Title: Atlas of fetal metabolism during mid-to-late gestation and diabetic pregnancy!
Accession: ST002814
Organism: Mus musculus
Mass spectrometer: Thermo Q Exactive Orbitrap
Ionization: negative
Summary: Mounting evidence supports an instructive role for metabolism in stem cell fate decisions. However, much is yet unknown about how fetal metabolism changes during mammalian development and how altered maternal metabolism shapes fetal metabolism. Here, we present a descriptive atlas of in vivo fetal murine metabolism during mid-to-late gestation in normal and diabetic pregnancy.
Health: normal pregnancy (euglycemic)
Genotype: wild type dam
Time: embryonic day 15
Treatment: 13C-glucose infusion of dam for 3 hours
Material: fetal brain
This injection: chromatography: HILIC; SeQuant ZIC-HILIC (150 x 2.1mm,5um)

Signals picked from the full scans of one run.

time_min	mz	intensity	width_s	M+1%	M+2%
11.02	182.9461	3.2e4	24	-	-
11.02	190.9985	3.0e4	38	-	-
11.02	252.4665	2.0e4	24	-	-
11.02	182.9808	1.9e4	31	-	-
11.02	525.9225	1.8e4	27	-	-
11.02	220.8976	1.4e4	80	-	-
11.02	300.4556	1.3e4	31	-	-
11.02	183.0019	1.2e4	24	-	-
11.02	237.9866	1.2e4	20	-	-
11.02	163.0592	1.0e4	107	-	-
11.02	134.9233	1.0e4	83	-	-
11.02	161.9916	9.9e3	100	-	-
11.02	259.9686	9.8e3	45	-	-
11.08	286.0658	4.3e4	17	-	-
11.08	326.0578	4.0e4	17	-	-
11.08	402.0526	3.9e4	14	-	-
11.08	252.9223	2.5e4	62	-	-
11.08	503.9560	1.4e4	24	-	-
11.08	521.9528	1.0e4	24	-	-
11.13	230.5276	2.0e5	17	40	-
11.13	304.0586	1.8e5	21	-	-
11.13	248.0213	9.3e4	27	20	18
11.13	484.0451	7.1e4	17	33	24
11.13	370.0174	3.9e4	27	-	-
11.13	204.0312	3.2e4	31	-	-
11.13	189.1226	2.9e4	24	-	-
11.13	137.0335	1.3e4	137	-	-
11.13	242.1013	1.1e4	76	-	-
11.19	422.0841	1.4e5	17	20	-
11.19	251.0392	3.0e4	28	-	-
11.19	189.0710	1.9e4	24	-	-
11.19	560.0385	1.5e4	14	-	-
11.19	506.0257	1.4e4	14	-	-
11.19	338.0461	1.3e4	27	-	-
11.19	314.9031	1.1e4	27	-	-
11.25	131.0805	1.9e5	28	8	-
11.25	305.0455	2.2e4	24	-	-
11.25	328.0557	2.0e4	104	-	-
11.25	116.9809	1.9e4	28	-	-
11.25	171.0747	1.7e4	127	-	-
11.25	386.0306	1.6e4	24	-	-
11.25	161.0069	1.6e4	24	-	-
11.25	273.0212	1.1e4	20	-	-
11.25	161.0911	1.1e4	14	-	-
11.31	94.9911	6.7e4	120	-	-
11.31	432.1223	1.6e4	17	-	-
11.31	99.0067	1.2e4	90	-	-
11.31	330.0369	9.6e3	66	-	-
11.37	158.9418	8.0e4	93	-	-
11.37	136.9600	4.7e4	124	-	-
11.37	192.9173	2.9e4	90	-	-
11.37	158.8910	2.4e4	28	-	-
11.37	139.0049	2.3e4	102	-	-
11.37	320.9756	1.7e4	18	-	-
11.37	278.8881	1.0e4	28	-	-
11.42	238.8680	2.1e5	28	-	-
11.42	237.8691	2.0e5	28	-	-
11.42	234.8700	1.7e5	28	-	-
11.42	242.8708	1.2e5	28	-	-
11.42	239.8693	1.1e5	28	-	-
11.42	236.8683	1.0e5	28	-	-
11.42	162.8912	6.8e4	28	-	-
11.42	160.8904	4.4e4	28	-	-
11.42	159.8917	3.9e4	28	-	-
11.42	156.8927	3.8e4	28	-	-
11.42	318.8456	3.7e4	25	-	-
11.42	286.0109	3.4e4	93	-	-
11.42	316.8448	3.0e4	25	-	-
11.42	315.8459	2.8e4	28	-	-
11.42	161.8919	2.7e4	28	-	-
11.42	164.8933	2.5e4	24	-	-
11.42	312.8468	2.2e4	28	-	-
11.42	317.8458	2.0e4	21	-	-
11.42	314.8452	1.7e4	21	-	-
11.42	174.9156	1.7e4	93	-	-
11.42	260.8902	1.6e4	93	-	-
11.42	241.8679	1.4e4	24	-	-
11.42	208.9326	1.4e4	76	-	-
11.42	297.1505	1.3e4	117	-	-
11.42	320.8479	1.2e4	17	-	-
11.42	235.8697	9.6e3	14	-	-
11.42	310.8997	9.5e3	17	-	-
11.48	302.0494	4.8e4	21	-	-
11.48	196.9266	2.6e4	97	-	-
11.48	240.8877	1.5e4	76	-	-
11.48	168.0283	1.3e4	25	-	-
11.48	148.0312	9.5e3	28	-	-
11.54	360.9679	3.2e4	62	-	-
11.54	168.9888	2.8e4	28	-	-
11.54	404.1277	2.3e4	14	-	-
11.54	411.0863	1.9e4	59	-	-
11.54	622.9873	1.5e4	14	-	-
11.54	182.9434	1.4e4	24	-	-
11.59	173.0070	1.9e5	18	-	-
11.59	497.0615	6.3e4	21	19	-
11.59	601.0053	4.4e4	21	-	-
11.59	182.9784	3.3e4	28	-	-
11.59	202.9407	2.7e4	62	-	-
11.59	229.9521	2.2e4	59	-	-
11.59	184.9507	2.2e4	79	-	-
11.59	289.0078	2.1e4	18	-	-
11.59	182.9970	1.9e4	31	-	-
11.59	231.9473	1.3e4	24	-	-
11.59	204.9364	9.7e3	52	-	-
11.59	216.9325	9.7e3	49	-	-
11.66	187.1181	2.2e4	28	-	-
11.66	641.9233	1.8e4	24	-	-
11.66	88.0021	1.5e4	531	-	-
11.66	663.9056	1.5e4	27	-	-
11.66	182.9823	1.0e4	28	-	-
11.71	271.4708	1.1e5	27	26	-
11.71	159.1117	6.6e4	27	-	-
11.71	565.9280	4.0e4	27	29	18
11.71	235.9514	3.7e4	76	-	-
11.71	184.9323	2.4e4	79	-	-
11.71	279.0707	2.1e4	24	-	-
11.71	559.9251	1.6e4	24	-	-
11.71	272.4694	1.5e4	27	-	-
11.71	199.1041	1.4e4	21	-	-
11.71	587.9115	1.3e4	31	-	-
11.71	301.0524	1.1e4	14	-	-
11.71	217.1022	9.8e3	14	-	-
11.71	362.0479	9.3e3	21	-	-
11.77	196.8928	3.0e4	51	-	-
11.83	273.8890	2.2e4	42	-	-
11.89	268.0691	2.2e4	80	-	-
11.89	316.8874	1.8e4	44	-	-
11.89	116.9307	1.6e4	35	-	-
11.89	141.9642	1.5e4	62	-	-
11.89	134.8925	1.4e4	67	-	-
11.89	167.9421	1.4e4	83	-	-
11.89	194.9126	1.3e4	21	-	-
11.89	368.8679	1.0e4	21	-	-
11.94	143.9134	1.5e5	48	-	-
11.94	192.9093	1.0e5	44	-	-
11.94	156.9409	8.5e4	90	-	-
11.94	118.9248	6.7e4	44	-	-
11.94	166.9552	4.2e4	110	-	-
11.94	138.9394	3.0e4	90	-	-
11.94	350.8578	2.7e4	41	-	-
11.94	116.9403	2.7e4	38	-	-
11.94	276.9298	2.0e4	79	-	-
11.94	264.9063	1.8e4	83	-	-
11.94	216.8516	1.7e4	31	-	-
11.94	132.9822	1.7e4	66	-	-
11.94	144.9137	1.5e4	88	-	-
11.94	187.9031	1.4e4	45	-	-
11.94	312.9000	1.3e4	73	-	-
11.94	485.1945	1.1e4	14	-	-
11.94	214.9316	9.6e3	42	-	-
12.00	114.9320	1.2e5	44	-	-
12.00	323.1434	9.4e4	28	13	-
12.00	184.9657	8.5e4	107	-	-
12.00	196.9011	7.4e4	44	-	-
12.00	224.9136	5.2e4	90	-	-
12.00	290.8916	4.1e4	38	21	-
12.00	138.9083	2.3e4	38	-	-
12.00	134.9710	2.3e4	69	-	-
12.00	274.8784	1.9e4	41	-	-
12.00	236.9194	1.8e4	79	-	-
12.00	345.1248	1.7e4	28	-	-
12.00	176.8933	1.5e4	44	-	-
12.00	282.9040	1.3e4	76	-	-
12.00	320.8929	1.3e4	17	-	-
12.00	242.9117	1.3e4	66	-	-
12.00	280.9025	1.2e4	48	-	-
12.00	290.0144	1.1e4	52	-	-
12.06	228.9298	5.1e4	70	-	-
12.06	176.9400	4.7e4	90	-	-
12.06	136.9475	4.5e4	97	-	-
12.06	222.9130	4.5e4	70	-	-
12.06	246.9278	3.4e4	56	-	-
12.06	254.9172	3.0e4	63	-	-
12.06	99.9238	2.8e4	44	-	-
12.06	116.9134	2.4e4	24	-	-
12.06	312.0089	2.4e4	62	-	-
12.06	194.8749	1.8e4	31	-	-
12.06	258.8896	1.7e4	86	-	-
12.06	194.9500	1.6e4	59	-	-
12.06	294.9017	1.5e4	59	-	-
12.06	172.9744	1.4e4	52	-	-
12.06	270.8864	1.3e4	34	-	-
12.06	214.9374	1.1e4	79	-	-
12.06	206.9352	1.0e4	48	-	-
12.06	280.8709	9.9e3	21	-	-
12.06	300.9008	9.6e3	76	-	-
12.06	310.8995	9.3e3	17	-	-
12.12	122.9655	1.4e5	93	-	-
12.12	140.9634	9.6e4	83	-	-
12.12	188.9372	8.9e4	86	-	-
12.12	206.0446	7.9e4	96	-	-
12.12	182.9339	7.9e4	24	-	-
12.12	140.9760	6.4e4	90	-	-
12.12	180.9559	6.3e4	70	-	-
12.12	250.0346	5.7e4	96	-	-
12.12	273.8810	5.0e4	44	-	-
12.12	204.9111	4.3e4	70	-	-
12.12	328.9224	3.9e4	66	-	-
12.12	206.9477	3.8e4	83	-	-
12.12	290.0271	2.4e4	80	-	-
12.12	258.9189	2.2e4	337	-	-
12.12	314.8837	2.1e4	38	-	-
12.12	158.9738	2.0e4	76	-	-
12.12	298.9111	2.0e4	70	-	-
12.12	272.0167	1.7e4	77	-	-
12.12	156.9189	1.7e4	38	-	-
12.12	244.9037	1.6e4	76	-	-
12.12	307.9928	1.5e4	83	-	-
12.12	184.9359	1.4e4	28	-	-
12.12	116.9226	1.4e4	18	-	-
12.12	142.9610	1.4e4	73	-	-
12.12	148.9597	1.3e4	73	-	-
12.12	75.9927	1.0e4	69	-	-
12.12	189.9563	9.8e3	38	-	-
12.17	250.9457	4.6e4	73	-	-
12.17	198.9520	3.5e4	103	-	-
12.17	220.9341	2.2e4	76	-	-
12.17	237.0894	1.8e4	511	-	-
12.17	171.9581	1.6e4	59	-	-
12.17	215.0452	1.3e4	93	-	-
12.17	154.9576	1.1e4	56	-	-
12.17	236.8853	1.0e4	28	-	-
12.23	154.9451	6.4e4	72	-	-
12.23	173.9554	5.3e4	73	-	-
12.23	232.9226	4.6e4	69	-	-
12.23	174.9525	3.2e4	69	-	-
12.23	194.9331	1.6e4	37	-	-
12.23	200.9399	1.2e4	93	-	-
12.23	169.0849	1.2e4	67	-	-
12.23	112.0020	1.2e4	27	-	-
12.23	166.0757	1.0e4	104	-	-
12.29	265.0550	2.0e5	17	-	-
12.29	313.1833	1.5e5	13	-	-
12.29	243.0791	5.6e4	13	-	-
12.29	251.0603	5.5e4	17	-	-
12.29	291.0529	5.5e4	13	-	-
12.29	287.0367	4.7e4	13	-	-
12.29	269.0710	4.4e4	13	-	-
12.29	285.0358	3.9e4	13	-	-
12.29	356.1833	3.6e4	13	-	-
12.29	309.0506	3.0e4	13	-	-
12.29	212.0867	2.8e4	20	-	-
12.29	269.0588	2.8e4	13	-	-
12.29	265.0435	2.7e4	13	-	-
12.29	381.2001	2.4e4	124	-	-
12.29	116.9118	2.0e4	24	-	-
12.29	343.0606	1.7e4	24	-	-
12.29	226.1064	1.4e4	86	-	-
12.29	201.0746	1.1e4	416	-	-
12.29	166.0292	1.1e4	113	-	-
12.29	269.0214	1.0e4	30	-	-
12.35	185.0885	2.0e5	20	-	-
12.35	170.9947	1.6e5	86	-	-
12.35	115.9186	1.4e5	10	-	-
12.35	203.0865	1.2e5	20	-	-
12.35	245.0214	9.5e4	10	-	-
12.35	229.0783	8.3e4	17	-	-
12.35	219.0641	7.4e4	20	-	-
12.35	331.1812	6.8e4	16	-	-
12.35	406.8989	4.3e4	13	-	-
12.35	100.9316	4.0e4	13	-	-
12.35	223.0859	3.9e4	40	-	-
12.35	238.1064	3.7e4	416	-	-
12.35	146.0931	3.4e4	13	-	-
12.35	532.1105	3.2e4	19	-	-
12.35	347.1583	2.9e4	13	-	-
12.35	457.0162	2.6e4	13	-	-
12.35	201.0314	2.6e4	13	-	-
12.35	351.1804	2.6e4	23	-	-
12.35	293.1737	2.4e4	208	-	-
12.35	243.0730	2.4e4	13	-	-
12.35	233.1009	2.2e4	212	-	-
12.35	188.0907	2.1e4	66	-	-
12.35	209.0070	1.7e4	13	-	-
12.35	240.1414	1.4e4	313	-	-
12.35	99.0065	1.3e4	13	-	-
12.39	440.0175	1.7e5	32	11	-
12.39	488.1330	1.2e5	26	31	-
12.39	510.1124	7.3e4	29	29	-
12.39	462.0002	7.2e4	13	-	-
12.39	510.1283	5.8e4	13	-	-
12.39	553.1288	5.6e4	32	-	-
12.39	461.9857	5.3e4	32	-	-
12.39	504.1108	5.0e4	26	-	-
12.39	526.0912	3.9e4	29	-	-
12.39	723.0399	3.3e4	26	-	-
12.39	195.0311	3.2e4	32	-	-
12.39	441.9658	2.3e4	26	-	-
12.39	145.1159	2.3e4	23	-	-
12.39	170.0801	1.8e4	176	-	-
12.39	187.0952	1.6e4	106	-	-
12.39	245.0524	1.2e4	19	-	-
12.45	358.0156	1.0e5	32	15	-
12.45	319.9848	1.0e5	17	-	-
12.45	194.0277	9.6e4	29	-	-
12.45	182.9895	8.7e4	106	-	-
12.45	490.1207	7.8e4	23	26	-
12.45	182.9703	6.6e4	234	-	-
12.45	423.0358	5.3e4	26	-	-
12.45	344.0458	3.7e4	32	-	-
12.45	350.0237	2.3e4	19	-	-
12.45	114.9560	2.0e4	322	-	-
12.45	144.0644	1.8e4	128	-	-
12.45	629.1220	1.7e4	26	-	-
12.45	154.0487	1.6e4	17	-	-
12.45	236.1716	1.4e4	525	-	-
12.45	160.0229	1.4e4	292	-	-
12.45	145.0848	1.4e4	50	-	-
12.45	132.9650	1.4e4	124	-	-
12.45	169.1211	1.3e4	135	-	-
12.45	187.0589	1.1e4	86	-	-
12.45	171.1199	9.9e3	423	-	-
12.50	137.5304	2.2e5	17	-	-
12.50	424.0327	2.0e5	23	15	-
12.50	172.0593	1.8e5	17	-	-
12.50	984.1750	1.5e5	17	37	-
12.50	80.0151	1.5e5	23	-	-
12.50	284.0388	1.1e5	23	-	-
12.50	679.0771	1.1e5	20	27	11
12.50	196.0592	1.1e5	23	-	-
12.50	173.0069	1.0e5	19	-	-
12.50	71.2374	8.9e4	13	-	-
12.50	150.5200	6.6e4	20	-	-
12.50	761.0834	5.7e4	20	-	-
12.50	73.6799	4.4e4	17	-	-
12.50	213.0620	4.4e4	17	-	-
12.50	129.0269	3.9e4	17	-	-
12.50	75.5124	2.9e4	17	-	-
12.50	129.5149	2.6e4	17	-	-
12.50	319.6039	2.4e4	17	-	-
12.50	71.2365	2.2e4	17	-	-
12.50	129.9981	2.0e4	33	-	-
12.50	246.9595	1.8e4	257	-	-
12.50	144.1089	1.8e4	134	-	-
12.50	478.0013	1.7e4	17	-	-
12.50	73.6787	1.5e4	17	-	-
12.50	269.2102	1.5e4	80	-	-
12.50	264.1584	1.5e4	72	-	-
12.50	226.9518	1.4e4	215	-	-
12.50	185.1161	1.1e4	395	-	-
12.50	100.0205	1.1e4	427	-	-
12.50	151.0379	1.0e4	416	-	-
12.50	72.0072	9.7e3	47	-	-
12.56	685.0916	1.8e5	26	26	-
12.56	320.1390	1.0e5	17	-	-
12.56	182.9362	9.0e4	23	-	-
12.56	319.9063	8.5e4	13	-	-
12.56	301.9944	7.7e4	17	-	-
12.56	320.1127	7.0e4	20	-	-
12.56	701.0588	6.9e4	23	32	-
12.56	302.0313	6.3e4	23	-	-
12.56	380.0260	5.9e4	20	-	-
12.56	665.0863	5.4e4	20	-	-
12.56	398.0360	5.4e4	20	-	-
12.56	852.2127	4.8e4	20	-	-
12.56	107.5200	4.2e4	17	-	-
12.56	319.9756	4.1e4	20	-	-
12.56	417.9895	3.7e4	17	-	-
12.56	362.0278	3.6e4	26	-	-
12.56	346.0557	3.5e4	23	-	-
12.56	874.1937	3.3e4	20	-	-
12.56	159.5040	3.3e4	17	-	-
12.56	687.0677	2.9e4	23	-	-
12.56	184.9326	2.9e4	89	-	-
12.56	182.9956	2.7e4	29	-	-
12.56	182.8953	2.3e4	57	-	-
12.56	100.0383	2.0e4	49	-	-
12.56	172.0228	1.8e4	20	-	-
12.56	441.9804	1.5e4	23	-	-
12.56	182.9259	1.5e4	23	-	-
12.56	269.2466	1.5e4	518	-	-
12.56	190.9892	1.2e4	20	-	-
12.56	96.9907	1.2e4	43	-	-
12.62	343.0449	1.7e5	32	-	-
12.62	342.0294	1.2e5	29	19	20
12.62	531.1457	1.2e5	26	28	-
12.62	502.0090	8.6e4	26	-	-
12.62	358.0061	6.6e4	29	-	-
12.62	320.2102	4.9e4	19	-	-
12.62	783.0636	2.8e4	20	-	-
12.62	360.0400	2.1e4	26	-	-
12.62	521.5444	1.9e4	17	-	-
12.62	126.0539	1.8e4	66	-	-
12.62	201.0857	1.4e4	20	-	-
12.62	113.0336	1.0e4	330	-	-
12.67	319.9914	9.6e4	26	-	-
12.67	182.9544	7.1e4	112	-	-
12.67	364.0110	6.6e4	23	32	-
12.67	707.0693	5.9e4	26	-	-
12.67	440.0046	5.9e4	32	33	-
12.67	306.1642	4.2e4	30	-	-
12.67	244.1643	3.1e4	26	-	-
12.67	379.9976	3.1e4	32	-	-
12.67	184.9503	2.3e4	112	-	-
12.67	301.9862	2.2e4	20	-	-
12.67	535.9911	1.9e4	26	-	-
12.67	281.2656	1.7e4	123	-	-
12.67	250.1427	1.3e4	477	-	-
12.73	182.9328	5.5e4	13	-	-
12.73	386.0051	5.1e4	36	-	-
